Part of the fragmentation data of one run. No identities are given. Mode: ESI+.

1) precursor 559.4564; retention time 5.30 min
peak(84.091, 152)
peak(133.098, 119)
peak(179.180, 235)
peak(197.187, 227)
peak(207.130, 122)
peak(207.172, 177)
peak(208.132, 191)
peak(213.108, 130)
peak(225.187, 1000)
peak(243.194, 258)
peak(263.237, 175)
peak(281.174, 294)
peak(281.245, 379)
peak(299.260, 127)
peak(339.250, 490)
peak(361.232, 731)
peak(445.290, 130)
peak(557.378, 739)

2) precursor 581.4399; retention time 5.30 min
peak(133.091, 68)
peak(161.115, 63)
peak(175.141, 109)
peak(223.122, 84)
peak(238.824, 63)
peak(249.164, 65)
peak(283.186, 65)
peak(299.175, 71)
peak(305.083, 65)
peak(391.357, 131)
peak(561.316, 74)
peak(561.480, 87)
peak(565.390, 109)
peak(565.431, 68)
peak(578.431, 77)
peak(579.356, 85)
peak(579.426, 384)
peak(581.439, 1000)

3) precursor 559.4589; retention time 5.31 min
peak(197.191, 228)
peak(207.173, 336)
peak(225.187, 1000)
peak(245.222, 181)
peak(261.209, 171)
peak(263.233, 136)
peak(281.242, 127)
peak(299.257, 270)
peak(337.234, 270)
peak(339.252, 211)
peak(361.233, 197)
peak(521.419, 155)
peak(539.443, 136)
peak(545.410, 162)
peak(557.320, 134)
peak(557.377, 620)
peak(557.445, 150)
peak(557.697, 143)

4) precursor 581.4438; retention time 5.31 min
peak(101.094, 58)
peak(117.062, 59)
peak(165.168, 55)
peak(204.145, 58)
peak(279.233, 99)
peak(289.147, 58)
peak(299.138, 82)
peak(299.178, 100)
peak(337.142, 73)
peak(401.344, 63)
peak(445.315, 56)
peak(447.379, 62)
peak(543.685, 68)
peak(561.492, 121)
peak(578.040, 59)
peak(579.358, 77)
peak(579.431, 142)
peak(581.442, 1000)

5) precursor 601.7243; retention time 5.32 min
peak(89.062, 84)
peak(101.060, 82)
peak(147.104, 159)
peak(159.117, 76)
peak(281.183, 78)
peak(283.204, 86)
peak(319.198, 86)
peak(375.171, 80)
peak(428.129, 86)
peak(454.329, 80)
peak(491.301, 80)
peak(509.405, 94)
peak(581.374, 86)
peak(585.420, 220)
peak(586.425, 94)
peak(587.448, 86)
peak(599.629, 208)
peak(601.722, 1000)

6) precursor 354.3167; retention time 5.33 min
peak(75.026, 93)
peak(111.061, 102)
peak(117.071, 90)
peak(118.072, 90)
peak(131.089, 174)
peak(145.103, 156)
peak(149.102, 87)
peak(171.144, 96)
peak(195.100, 99)
peak(251.275, 153)
peak(313.293, 432)
peak(314.296, 237)
peak(315.307, 123)
peak(319.315, 144)
peak(331.307, 1000)
peak(332.293, 102)
peak(336.232, 90)
peak(354.316, 243)

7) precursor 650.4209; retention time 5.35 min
peak(81.034, 123)
peak(101.061, 132)
peak(133.088, 182)
peak(191.123, 141)
peak(243.212, 111)
peak(315.868, 114)
peak(319.169, 111)
peak(401.683, 114)
peak(444.938, 123)
peak(475.366, 144)
peak(554.348, 123)
peak(563.420, 152)
peak(607.371, 129)
peak(626.763, 135)
peak(647.443, 237)
peak(647.922, 111)
peak(648.433, 108)
peak(650.423, 1000)

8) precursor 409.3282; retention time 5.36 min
peak(139.109, 45)
peak(193.194, 35)
peak(237.213, 57)
peak(238.164, 53)
peak(250.943, 59)
peak(366.112, 42)
peak(368.837, 54)
peak(373.296, 51)
peak(392.349, 54)
peak(409.331, 1000)

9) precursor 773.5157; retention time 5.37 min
peak(83.090, 66)
peak(103.077, 91)
peak(145.124, 62)
peak(168.127, 80)
peak(187.112, 87)
peak(205.113, 71)
peak(215.140, 60)
peak(267.788, 89)
peak(389.293, 57)
peak(405.359, 62)
peak(466.298, 68)
peak(475.262, 69)
peak(487.347, 69)
peak(553.259, 80)
peak(626.053, 59)
peak(729.647, 89)
peak(771.549, 59)
peak(773.518, 1000)

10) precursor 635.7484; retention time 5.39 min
peak(89.060, 115)
peak(129.091, 61)
peak(242.849, 62)
peak(263.162, 78)
peak(420.091, 65)
peak(446.432, 86)
peak(459.316, 78)
peak(487.486, 81)
peak(503.317, 76)
peak(570.347, 89)
peak(589.350, 65)
peak(596.349, 115)
peak(632.449, 100)
peak(632.475, 110)
peak(632.984, 70)
peak(633.405, 92)
peak(633.471, 1000)
peak(635.744, 586)

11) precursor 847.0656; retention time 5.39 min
peak(89.060, 79)
peak(147.102, 71)
peak(176.138, 83)
peak(234.161, 75)
peak(272.184, 65)
peak(291.226, 65)
peak(324.728, 106)
peak(353.281, 91)
peak(463.397, 85)
peak(537.197, 65)
peak(544.315, 97)
peak(615.437, 65)
peak(662.852, 91)
peak(690.357, 103)
peak(705.304, 73)
peak(844.077, 136)
peak(844.570, 106)
peak(847.061, 1000)

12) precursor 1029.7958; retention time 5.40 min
peak(491.371, 293)
peak(492.371, 78)
peak(561.414, 1000)
peak(562.418, 300)
peak(563.421, 111)

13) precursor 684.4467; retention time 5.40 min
peak(161.120, 121)
peak(174.122, 95)
peak(191.125, 136)
peak(193.133, 134)
peak(205.151, 115)
peak(219.793, 129)
peak(223.168, 113)
peak(266.900, 100)
peak(435.382, 92)
peak(514.360, 118)
peak(517.421, 102)
peak(535.330, 97)
peak(558.276, 118)
peak(620.746, 95)
peak(651.421, 144)
peak(682.475, 126)
peak(682.785, 150)
peak(684.445, 1000)

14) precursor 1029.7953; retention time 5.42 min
peak(491.369, 166)
peak(492.377, 51)
peak(561.412, 1000)
peak(562.416, 307)
peak(563.426, 178)
peak(565.381, 47)

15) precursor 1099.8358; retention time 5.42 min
peak(559.400, 136)
peak(561.412, 1000)
peak(562.417, 335)
peak(563.424, 191)
peak(564.426, 74)
peak(633.463, 55)
peak(634.471, 48)
peak(635.476, 50)

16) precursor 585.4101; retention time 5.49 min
peak(361.232, 1000)
peak(362.236, 143)
peak(363.235, 50)
peak(583.388, 57)
peak(585.410, 841)

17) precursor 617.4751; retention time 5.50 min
peak(477.987, 28)
peak(599.464, 74)
peak(601.479, 29)
peak(614.444, 123)
peak(615.461, 667)
peak(617.476, 1000)

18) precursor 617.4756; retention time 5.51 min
peak(245.221, 36)
peak(263.228, 34)
peak(267.939, 37)
peak(299.254, 46)
peak(455.983, 36)
peak(540.000, 82)
peak(599.477, 43)
peak(600.473, 80)
peak(614.452, 193)
peak(615.465, 825)
peak(617.476, 1000)

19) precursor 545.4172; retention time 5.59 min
peak(83.086, 48)
peak(95.084, 43)
peak(115.074, 100)
peak(161.133, 73)
peak(171.137, 43)
peak(179.145, 42)
peak(263.241, 55)
peak(264.241, 52)
peak(281.246, 46)
peak(282.250, 116)
peak(300.263, 106)
peak(487.390, 48)
peak(507.442, 77)
peak(524.460, 56)
peak(525.385, 43)
peak(543.298, 54)
peak(543.400, 472)
peak(545.417, 1000)

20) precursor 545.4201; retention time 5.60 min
peak(139.149, 78)
peak(143.073, 64)
peak(163.145, 90)
peak(189.168, 77)
peak(195.173, 68)
peak(245.221, 66)
peak(263.234, 117)
peak(264.235, 64)
peak(281.242, 88)
peak(299.255, 112)
peak(300.261, 70)
peak(325.726, 69)
peak(471.414, 85)
peak(506.421, 124)
peak(506.462, 74)
peak(524.436, 97)
peak(543.405, 585)
peak(545.417, 1000)

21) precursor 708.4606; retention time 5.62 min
peak(89.059, 83)
peak(101.097, 105)
peak(129.091, 81)
peak(208.134, 83)
peak(216.127, 80)
peak(249.167, 137)
peak(287.180, 81)
peak(298.181, 95)
peak(344.234, 81)
peak(351.247, 89)
peak(467.302, 99)
peak(579.279, 87)
peak(645.433, 93)
peak(705.194, 91)
peak(706.409, 89)
peak(706.497, 89)
peak(706.670, 83)
peak(708.462, 1000)

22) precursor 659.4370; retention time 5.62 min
peak(143.110, 134)
peak(175.125, 143)
peak(178.123, 152)
peak(229.168, 134)
peak(230.090, 134)
peak(267.149, 171)
peak(273.171, 149)
peak(297.196, 168)
peak(362.151, 140)
peak(373.222, 168)
peak(438.291, 131)
peak(586.509, 131)
peak(619.434, 223)
peak(621.385, 146)
peak(623.410, 152)
peak(657.674, 284)
peak(657.925, 180)
peak(659.434, 1000)

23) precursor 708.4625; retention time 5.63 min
peak(101.082, 53)
peak(145.117, 63)
peak(159.137, 58)
peak(244.181, 55)
peak(260.292, 91)
peak(267.140, 53)
peak(277.182, 67)
peak(280.697, 57)
peak(310.855, 57)
peak(390.224, 58)
peak(465.340, 51)
peak(642.460, 54)
peak(667.186, 57)
peak(668.668, 55)
peak(694.439, 87)
peak(705.708, 61)
peak(706.814, 157)
peak(708.461, 1000)

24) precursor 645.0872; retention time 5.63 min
peak(89.059, 103)
peak(99.081, 84)
peak(103.077, 129)
peak(121.014, 87)
peak(204.143, 84)
peak(270.169, 97)
peak(272.943, 80)
peak(277.182, 82)
peak(601.396, 80)
peak(607.376, 118)
peak(610.396, 80)
peak(611.411, 106)
peak(614.442, 133)
peak(642.378, 105)
peak(643.104, 141)
peak(643.427, 91)
peak(643.586, 249)
peak(645.093, 1000)

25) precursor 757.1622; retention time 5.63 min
peak(103.081, 545)
peak(173.124, 506)
peak(275.146, 597)
peak(291.848, 532)
peak(300.879, 610)
peak(329.249, 701)
peak(341.188, 637)
peak(385.230, 610)
peak(389.210, 545)
peak(423.385, 597)
peak(520.470, 597)
peak(585.421, 532)
peak(589.449, 519)
peak(591.458, 519)
peak(714.437, 545)
peak(738.459, 494)
peak(753.474, 675)
peak(755.503, 1000)

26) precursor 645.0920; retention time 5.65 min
peak(119.086, 69)
peak(159.137, 69)
peak(191.134, 77)
peak(229.143, 69)
peak(247.162, 117)
peak(257.829, 84)
peak(370.251, 75)
peak(393.302, 69)
peak(409.706, 82)
peak(434.006, 78)
peak(456.321, 87)
peak(607.383, 98)
peak(607.416, 121)
peak(608.404, 182)
peak(631.431, 73)
peak(641.481, 91)
peak(642.906, 93)
peak(645.092, 1000)

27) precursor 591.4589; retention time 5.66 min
peak(125.097, 76)
peak(139.113, 86)
peak(203.128, 80)
peak(279.234, 86)
peak(311.221, 85)
peak(339.249, 186)
peak(340.251, 87)
peak(405.372, 119)
peak(435.342, 131)
peak(557.456, 164)
peak(559.474, 88)
peak(575.466, 117)
peak(576.476, 86)
peak(577.482, 237)
peak(588.558, 174)
peak(589.446, 238)
peak(589.563, 74)
peak(591.458, 1000)

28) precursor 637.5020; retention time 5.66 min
peak(89.060, 24)
peak(101.095, 15)
peak(103.076, 19)
peak(133.085, 25)
peak(217.039, 16)
peak(223.816, 17)
peak(266.174, 14)
peak(333.211, 14)
peak(345.313, 14)
peak(355.244, 16)
peak(469.246, 14)
peak(503.401, 14)
peak(616.467, 17)
peak(634.477, 141)
peak(635.406, 41)
peak(635.487, 191)
peak(635.919, 21)
peak(637.502, 1000)

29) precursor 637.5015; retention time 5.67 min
peak(145.124, 26)
peak(177.110, 25)
peak(257.829, 34)
peak(340.182, 26)
peak(345.233, 23)
peak(354.236, 24)
peak(355.239, 25)
peak(466.391, 34)
peak(577.354, 21)
peak(617.500, 25)
peak(621.425, 22)
peak(622.446, 26)
peak(634.406, 45)
peak(634.475, 162)
peak(634.950, 26)
peak(635.423, 37)
peak(635.485, 184)
peak(637.500, 1000)

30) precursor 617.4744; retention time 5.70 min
peak(299.262, 22)
peak(335.218, 33)
peak(337.237, 58)
peak(339.249, 87)
peak(340.251, 25)
peak(614.450, 18)
peak(615.461, 428)
peak(617.476, 1000)

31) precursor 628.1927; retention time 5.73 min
peak(223.063, 651)
peak(225.055, 164)
peak(226.043, 202)
peak(281.051, 344)
peak(297.080, 364)
peak(317.267, 151)
peak(355.070, 808)
peak(356.070, 402)
peak(357.069, 205)
peak(359.022, 205)
peak(363.168, 151)
peak(371.103, 1000)
peak(372.103, 642)
peak(373.110, 298)
peak(391.200, 283)
peak(393.197, 361)
peak(446.126, 227)
peak(615.447, 154)

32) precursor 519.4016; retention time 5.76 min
peak(237.148, 72)
peak(239.161, 1000)
peak(240.166, 141)
peak(293.207, 47)
peak(303.228, 149)
peak(321.241, 53)
peak(517.386, 177)
peak(519.402, 948)

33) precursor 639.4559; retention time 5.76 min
peak(115.110, 12)
peak(306.097, 15)
peak(323.198, 19)
peak(325.210, 18)
peak(357.217, 12)
peak(359.216, 73)
peak(360.216, 56)
peak(361.171, 15)
peak(361.232, 174)
peak(362.234, 37)
peak(605.242, 14)
peak(621.437, 19)
peak(622.456, 12)
peak(623.459, 13)
peak(636.493, 46)
peak(637.439, 60)
peak(637.501, 51)
peak(639.458, 1000)

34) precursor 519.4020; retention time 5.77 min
peak(237.148, 46)
peak(239.161, 1000)
peak(240.166, 80)
peak(257.169, 54)
peak(293.206, 90)
peak(303.230, 202)
peak(517.386, 139)
peak(519.401, 770)

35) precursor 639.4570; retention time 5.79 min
peak(103.078, 29)
peak(115.114, 22)
peak(140.064, 29)
peak(229.206, 20)
peak(253.199, 18)
peak(298.076, 16)
peak(323.101, 20)
peak(357.202, 28)
peak(359.217, 231)
peak(360.224, 30)
peak(361.227, 39)
peak(397.107, 16)
peak(475.363, 19)
peak(636.420, 41)
peak(636.476, 44)
peak(637.441, 109)
peak(637.493, 48)
peak(639.457, 1000)

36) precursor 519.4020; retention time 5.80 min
peak(239.162, 863)
peak(240.164, 119)
peak(303.229, 222)
peak(517.391, 42)
peak(519.402, 1000)

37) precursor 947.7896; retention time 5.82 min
peak(203.162, 83)
peak(219.148, 82)
peak(229.045, 60)
peak(239.160, 435)
peak(240.161, 91)
peak(247.133, 54)
peak(299.136, 60)
peak(303.233, 135)
peak(451.197, 54)
peak(451.377, 323)
peak(452.378, 158)
peak(453.375, 61)
peak(517.381, 70)
peak(519.403, 1000)
peak(520.402, 503)
peak(580.507, 53)
peak(591.456, 67)
peak(617.471, 73)

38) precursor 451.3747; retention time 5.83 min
peak(133.103, 31)
peak(151.151, 38)
peak(213.141, 27)
peak(238.994, 41)
peak(272.069, 33)
peak(324.138, 28)
peak(345.353, 29)
peak(349.131, 39)
peak(391.209, 28)
peak(405.368, 37)
peak(413.248, 29)
peak(433.389, 38)
peak(434.270, 26)
peak(434.409, 30)
peak(436.381, 42)
peak(441.878, 42)
peak(449.347, 28)
peak(451.377, 1000)

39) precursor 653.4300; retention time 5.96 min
peak(170.995, 146)
peak(263.232, 50)
peak(281.248, 177)
peak(299.258, 187)
peak(317.270, 84)
peak(371.172, 170)
peak(373.186, 419)
peak(374.194, 83)
peak(375.184, 116)
peak(389.182, 152)
peak(391.139, 64)
peak(391.197, 1000)
peak(392.198, 314)
peak(393.196, 441)
peak(394.195, 136)
peak(395.195, 71)
peak(621.444, 50)
peak(653.432, 360)

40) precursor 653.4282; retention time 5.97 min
peak(201.051, 48)
peak(262.035, 46)
peak(263.235, 61)
peak(281.250, 120)
peak(299.257, 63)
peak(317.275, 62)
peak(371.174, 132)
peak(373.190, 168)
peak(374.183, 54)
peak(375.180, 50)
peak(389.180, 131)
peak(390.183, 60)
peak(391.198, 1000)
peak(392.204, 348)
peak(393.195, 432)
peak(394.194, 51)
peak(651.446, 42)
peak(653.429, 460)

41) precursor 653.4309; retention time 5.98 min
peak(201.050, 43)
peak(263.238, 43)
peak(281.245, 76)
peak(299.255, 54)
peak(325.897, 43)
peak(354.158, 53)
peak(355.174, 44)
peak(371.168, 104)
peak(373.187, 244)
peak(374.196, 106)
peak(375.182, 136)
peak(389.183, 67)
peak(391.199, 1000)
peak(392.201, 275)
peak(393.193, 471)
peak(653.432, 339)

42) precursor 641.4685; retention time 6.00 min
peak(121.018, 34)
peak(123.037, 25)
peak(266.188, 26)
peak(285.277, 32)
peak(325.210, 83)
peak(361.233, 557)
peak(361.825, 31)
peak(362.235, 71)
peak(458.372, 33)
peak(571.455, 38)
peak(605.458, 40)
peak(607.566, 31)
peak(636.369, 30)
peak(638.461, 43)
peak(639.423, 128)
peak(639.479, 50)
peak(639.751, 73)
peak(641.475, 1000)

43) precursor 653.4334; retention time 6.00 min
peak(170.994, 70)
peak(173.008, 59)
peak(232.049, 62)
peak(263.234, 58)
peak(281.247, 145)
peak(299.257, 64)
peak(371.164, 64)
peak(372.177, 71)
peak(373.186, 342)
peak(374.200, 76)
peak(375.187, 62)
peak(389.180, 180)
peak(391.199, 1000)
peak(392.203, 266)
peak(393.194, 392)
peak(394.191, 64)
peak(651.418, 103)
peak(653.429, 263)

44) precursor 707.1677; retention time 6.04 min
peak(114.064, 30)
peak(223.063, 64)
peak(286.008, 29)
peak(297.077, 32)
peak(299.062, 44)
peak(357.066, 42)
peak(359.064, 32)
peak(371.100, 40)
peak(373.096, 91)
peak(431.073, 49)
peak(447.125, 53)
peak(532.891, 28)
peak(646.418, 29)
peak(654.432, 31)
peak(675.408, 37)
peak(703.464, 56)
peak(705.466, 35)
peak(707.170, 1000)

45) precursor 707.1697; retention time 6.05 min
peak(80.949, 14)
peak(167.054, 15)
peak(223.064, 23)
peak(224.067, 15)
peak(225.040, 20)
peak(300.069, 17)
peak(355.075, 22)
peak(356.070, 22)
peak(357.070, 43)
peak(371.096, 68)
peak(373.102, 96)
peak(430.086, 17)
peak(431.086, 20)
peak(447.132, 28)
peak(619.490, 18)
peak(641.483, 31)
peak(703.467, 33)
peak(707.170, 1000)

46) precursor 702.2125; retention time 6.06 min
peak(223.062, 249)
peak(281.048, 124)
peak(285.009, 145)
peak(297.081, 181)
peak(299.059, 477)
peak(355.069, 478)
peak(356.071, 364)
peak(359.031, 136)
peak(371.102, 1000)
peak(372.101, 205)
peak(373.095, 193)
peak(429.091, 294)
peak(431.087, 132)
peak(445.118, 393)
peak(446.124, 189)
peak(447.121, 142)
peak(663.451, 449)
peak(664.456, 300)

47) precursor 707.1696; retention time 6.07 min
peak(223.062, 25)
peak(224.039, 25)
peak(224.062, 41)
peak(225.061, 24)
peak(226.060, 24)
peak(281.048, 25)
peak(355.080, 50)
peak(368.376, 27)
peak(371.103, 48)
peak(372.112, 24)
peak(373.096, 38)
peak(446.098, 27)
peak(555.596, 24)
peak(646.402, 36)
peak(703.793, 24)
peak(704.704, 41)
peak(705.581, 28)
peak(707.168, 1000)

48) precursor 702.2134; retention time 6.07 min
peak(223.065, 308)
peak(224.072, 153)
peak(225.043, 135)
peak(266.997, 160)
peak(285.009, 190)
peak(299.064, 273)
peak(355.071, 793)
peak(356.069, 488)
peak(371.099, 769)
peak(372.102, 453)
peak(373.095, 190)
peak(429.088, 301)
peak(445.119, 222)
peak(447.112, 180)
peak(641.465, 170)
peak(643.417, 133)
peak(663.450, 1000)
peak(664.459, 453)

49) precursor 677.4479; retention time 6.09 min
peak(133.086, 49)
peak(325.219, 44)
peak(361.233, 525)
peak(362.232, 93)
peak(619.502, 46)
peak(633.402, 43)
peak(641.472, 1000)
peak(642.483, 387)
peak(643.431, 108)
peak(643.466, 104)
peak(655.429, 58)
peak(673.785, 112)

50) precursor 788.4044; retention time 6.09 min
peak(184.075, 41)
peak(185.085, 59)
peak(218.160, 48)
peak(339.250, 247)
peak(385.218, 41)
peak(617.482, 55)
peak(619.491, 1000)
peak(620.497, 588)
peak(621.439, 117)
peak(621.500, 68)
peak(729.475, 46)
peak(751.348, 55)
peak(785.505, 50)
peak(785.568, 107)
peak(785.852, 123)
peak(786.169, 64)
peak(786.377, 51)
peak(786.509, 54)

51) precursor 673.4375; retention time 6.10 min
peak(186.904, 65)
peak(203.163, 74)
peak(264.130, 83)
peak(299.256, 78)
peak(344.232, 83)
peak(361.234, 279)
peak(470.785, 74)
peak(511.729, 89)
peak(558.292, 96)
peak(560.542, 78)
peak(633.425, 111)
peak(635.420, 135)
peak(636.442, 142)
peak(641.474, 1000)
peak(642.477, 307)
peak(670.098, 70)
peak(671.478, 74)
peak(673.448, 129)

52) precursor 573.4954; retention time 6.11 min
peak(95.088, 93)
peak(117.092, 79)
peak(127.074, 77)
peak(139.081, 72)
peak(169.084, 72)
peak(205.204, 116)
peak(220.904, 79)
peak(279.273, 85)
peak(289.169, 108)
peak(291.295, 75)
peak(371.339, 79)
peak(373.347, 120)
peak(389.338, 91)
peak(459.335, 91)
peak(541.462, 101)
peak(559.470, 238)
peak(571.420, 101)
peak(573.501, 1000)

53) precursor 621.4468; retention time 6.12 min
peak(337.232, 48)
peak(339.250, 321)
peak(619.493, 1000)

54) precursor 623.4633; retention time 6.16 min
peak(206.979, 74)
peak(226.915, 115)
peak(245.938, 129)
peak(269.936, 169)
peak(288.926, 79)
peak(339.250, 224)
peak(340.254, 131)
peak(351.962, 84)
peak(393.976, 116)
peak(413.974, 78)
peak(415.974, 104)
peak(477.978, 72)
peak(540.004, 245)
peak(619.484, 89)
peak(620.495, 1000)
peak(621.448, 181)
peak(621.480, 163)
peak(623.464, 392)

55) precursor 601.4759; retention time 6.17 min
peak(163.152, 86)
peak(175.001, 78)
peak(182.890, 78)
peak(184.140, 95)
peak(190.168, 101)
peak(239.235, 78)
peak(263.239, 101)
peak(265.251, 97)
peak(281.255, 208)
peak(321.240, 124)
peak(433.370, 183)
peak(446.190, 88)
peak(534.497, 95)
peak(580.500, 88)
peak(583.503, 92)
peak(599.403, 82)
peak(599.465, 845)
peak(601.480, 1000)

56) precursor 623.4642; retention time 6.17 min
peak(287.947, 55)
peak(290.926, 48)
peak(309.945, 64)
peak(339.250, 159)
peak(340.254, 189)
peak(343.221, 64)
peak(352.940, 49)
peak(415.969, 48)
peak(475.989, 140)
peak(540.004, 197)
peak(608.470, 44)
peak(619.493, 53)
peak(620.496, 1000)
peak(620.648, 49)
peak(621.449, 96)
peak(621.496, 341)
peak(621.917, 63)
peak(623.458, 87)

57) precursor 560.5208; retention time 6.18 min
peak(95.086, 117)
peak(151.153, 101)
peak(155.175, 75)
peak(167.088, 63)
peak(185.153, 63)
peak(261.266, 85)
peak(268.088, 68)
peak(293.281, 86)
peak(321.278, 91)
peak(343.338, 73)
peak(418.381, 101)
peak(420.426, 101)
peak(438.452, 85)
peak(521.416, 83)
peak(527.481, 117)
peak(543.480, 141)
peak(545.490, 106)
peak(560.519, 1000)

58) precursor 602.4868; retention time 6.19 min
peak(81.030, 107)
peak(132.986, 88)
peak(139.145, 104)
peak(155.140, 104)
peak(185.009, 152)
peak(193.085, 101)
peak(203.021, 110)
peak(221.012, 101)
peak(259.123, 85)
peak(281.249, 143)
peak(283.840, 104)
peak(349.157, 98)
peak(437.189, 128)
peak(556.474, 104)
peak(599.361, 137)
peak(599.458, 1000)
peak(600.463, 476)
peak(602.487, 732)

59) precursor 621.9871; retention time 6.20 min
peak(339.250, 480)
peak(340.254, 99)
peak(343.227, 51)
peak(477.985, 47)
peak(540.003, 91)
peak(558.015, 41)
peak(619.491, 1000)

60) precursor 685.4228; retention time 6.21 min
peak(99.083, 96)
peak(136.027, 96)
peak(196.866, 111)
peak(257.070, 84)
peak(448.291, 86)
peak(469.076, 89)
peak(471.747, 94)
peak(475.193, 91)
peak(512.889, 89)
peak(515.164, 96)
peak(622.449, 116)
peak(625.415, 96)
peak(645.312, 89)
peak(646.447, 89)
peak(647.480, 111)
peak(649.461, 106)
peak(653.444, 86)
peak(685.431, 1000)

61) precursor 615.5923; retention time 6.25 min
peak(87.038, 301)
peak(127.078, 369)
peak(190.897, 320)
peak(196.861, 466)
peak(227.926, 330)
peak(245.118, 476)
peak(337.165, 777)
peak(337.234, 796)
peak(339.253, 1000)
peak(340.254, 631)
peak(343.216, 544)
peak(385.699, 311)
peak(447.379, 709)
peak(514.756, 418)
peak(560.533, 320)
peak(577.420, 340)
peak(612.938, 466)
peak(613.434, 301)

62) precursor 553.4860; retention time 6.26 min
peak(111.117, 81)
peak(167.177, 59)
peak(177.168, 62)
peak(180.913, 51)
peak(221.869, 56)
peak(298.348, 86)
peak(393.139, 59)
peak(403.213, 56)
peak(489.454, 117)
peak(490.481, 57)
peak(499.284, 59)
peak(499.461, 85)
peak(517.457, 117)
peak(535.465, 89)
peak(550.630, 1000)
peak(551.346, 115)
peak(551.502, 53)
peak(551.632, 599)

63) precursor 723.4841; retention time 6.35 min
peak(495.258, 61)
peak(551.326, 67)
peak(607.397, 69)
peak(663.458, 152)
peak(664.461, 113)
peak(685.371, 79)
peak(685.436, 1000)
peak(686.439, 317)
peak(687.449, 72)

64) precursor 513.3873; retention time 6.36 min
peak(117.955, 70)
peak(188.902, 81)
peak(190.898, 106)
peak(226.894, 70)
peak(318.246, 45)
peak(318.789, 45)
peak(343.118, 81)
peak(374.841, 106)
peak(415.817, 45)
peak(449.984, 103)
peak(452.992, 81)
peak(471.755, 89)
peak(474.162, 84)
peak(485.721, 70)
peak(489.451, 84)
peak(490.810, 64)
peak(511.260, 120)
peak(513.385, 1000)

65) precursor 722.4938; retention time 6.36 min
peak(439.197, 59)
peak(495.265, 83)
peak(551.329, 72)
peak(607.391, 82)
peak(663.459, 203)
peak(664.456, 103)
peak(685.351, 40)
peak(685.437, 1000)
peak(686.436, 239)

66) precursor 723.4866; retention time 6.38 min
peak(496.276, 45)
peak(607.394, 113)
peak(663.452, 121)
peak(664.449, 69)
peak(685.437, 1000)
peak(686.440, 232)
peak(687.447, 80)

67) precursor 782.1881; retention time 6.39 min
peak(124.091, 60)
peak(269.997, 88)
peak(299.090, 105)
peak(301.058, 79)
peak(355.058, 91)
peak(358.056, 64)
peak(361.022, 74)
peak(367.004, 60)
peak(371.098, 85)
peak(373.092, 74)
peak(380.985, 79)
peak(445.128, 67)
peak(535.376, 78)
peak(617.433, 74)
peak(627.696, 66)
peak(663.457, 88)
peak(765.182, 71)
peak(782.186, 1000)

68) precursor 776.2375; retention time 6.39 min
peak(167.058, 198)
peak(223.066, 580)
peak(281.048, 343)
peak(299.061, 435)
peak(300.064, 632)
peak(341.018, 184)
peak(355.069, 1000)
peak(356.076, 304)
peak(357.065, 463)
peak(358.063, 251)
peak(359.026, 194)
peak(371.103, 731)
peak(372.094, 300)
peak(373.104, 247)
peak(429.091, 721)
peak(445.118, 346)
peak(446.125, 180)
peak(519.143, 177)

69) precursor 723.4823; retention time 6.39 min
peak(495.268, 45)
peak(551.336, 41)
peak(607.410, 52)
peak(608.390, 43)
peak(663.460, 130)
peak(664.463, 55)
peak(685.437, 1000)
peak(686.439, 289)
peak(687.449, 45)

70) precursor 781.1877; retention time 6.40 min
peak(223.066, 43)
peak(285.002, 30)
peak(297.083, 37)
peak(299.058, 38)
peak(300.060, 41)
peak(355.072, 59)
peak(356.063, 40)
peak(359.027, 29)
peak(371.100, 105)
peak(372.102, 64)
peak(373.095, 119)
peak(445.113, 35)
peak(446.123, 40)
peak(447.121, 39)
peak(505.105, 24)
peak(746.366, 27)
peak(778.534, 26)
peak(781.188, 1000)

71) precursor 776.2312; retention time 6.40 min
peak(223.061, 226)
peak(227.020, 127)
peak(281.047, 329)
peak(285.003, 130)
peak(297.079, 132)
peak(299.059, 342)
peak(355.071, 1000)
peak(356.074, 190)
peak(357.064, 228)
peak(361.018, 159)
peak(371.103, 807)
peak(372.100, 288)
peak(373.089, 168)
peak(429.085, 443)
peak(445.122, 197)
peak(446.122, 156)
peak(447.119, 132)
peak(503.112, 161)

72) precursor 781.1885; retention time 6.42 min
peak(116.107, 36)
peak(149.044, 50)
peak(223.065, 49)
peak(224.061, 51)
peak(267.998, 35)
peak(299.062, 66)
peak(300.069, 35)
peak(355.063, 81)
peak(357.069, 39)
peak(359.027, 57)
peak(360.022, 42)
peak(371.103, 76)
peak(372.100, 109)
peak(374.104, 58)
peak(430.081, 43)
peak(447.123, 66)
peak(504.102, 38)
peak(781.190, 1000)

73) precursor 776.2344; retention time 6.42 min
peak(223.064, 344)
peak(266.998, 278)
peak(281.047, 232)
peak(285.006, 219)
peak(299.066, 251)
peak(341.013, 212)
peak(355.069, 905)
peak(356.068, 385)
peak(357.064, 210)
peak(359.025, 278)
peak(371.101, 1000)
peak(372.105, 281)
peak(373.099, 317)
peak(429.085, 302)
peak(430.085, 302)
peak(431.081, 215)
peak(445.125, 603)
peak(447.126, 224)

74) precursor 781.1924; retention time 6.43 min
peak(280.236, 46)
peak(300.061, 63)
peak(301.060, 57)
peak(355.075, 70)
peak(356.069, 64)
peak(357.060, 81)
peak(371.104, 71)
peak(372.103, 106)
peak(373.098, 144)
peak(429.075, 57)
peak(430.090, 106)
peak(431.094, 72)
peak(442.203, 44)
peak(447.115, 90)
peak(504.117, 43)
peak(505.129, 71)
peak(664.470, 60)
peak(781.187, 1000)

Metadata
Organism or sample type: Homo sapiens
MS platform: maXis
Study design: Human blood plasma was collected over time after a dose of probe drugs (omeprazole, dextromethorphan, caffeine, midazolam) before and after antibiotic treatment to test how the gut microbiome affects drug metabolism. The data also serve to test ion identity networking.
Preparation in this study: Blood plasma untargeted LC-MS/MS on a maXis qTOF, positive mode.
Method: LC-MS/MS positive mode maXis
Clinical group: before antibiotics
Time: 000 min after dosing
Treatment: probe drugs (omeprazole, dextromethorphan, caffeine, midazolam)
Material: blood plasma
Title: INN - Drug Metabolism Blood
Accession: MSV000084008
